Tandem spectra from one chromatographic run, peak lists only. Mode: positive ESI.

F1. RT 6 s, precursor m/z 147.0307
{"mzs": [64.928,97.008,105.954,122.019,123.964,124.015,142.025,147.031], "intensities": [69,66,30,44,276,999,124,42]}

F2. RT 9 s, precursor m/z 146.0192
{"mzs": [72.938,90.948,97.008,113.964,121.966,122.019,122.970,131.974,141.014,146.019], "intensities": [259,275,579,598,245,281,195,296,999,380]}

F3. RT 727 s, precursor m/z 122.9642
{"mzs": [56.966,70.013,72.938,79.018,88.024,90.948,100.025,118.035], "intensities": [341,208,147,999,360,106,185,61]}

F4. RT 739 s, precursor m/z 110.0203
{"mzs": [72.938,77.999,87.004,90.948,96.010], "intensities": [36,219,999,40,50]}

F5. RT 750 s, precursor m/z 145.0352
{"mzs": [62.930,67.936,85.946,97.008,103.956,118.943,121.966,122.019,126.972,140.951], "intensities": [154,54,37,112,93,31,644,999,51,44]}

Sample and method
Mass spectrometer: Q Exactive
Method: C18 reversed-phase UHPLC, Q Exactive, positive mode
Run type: blank
Data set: Lab Serum Samples - No Phree Kit 020520
Repository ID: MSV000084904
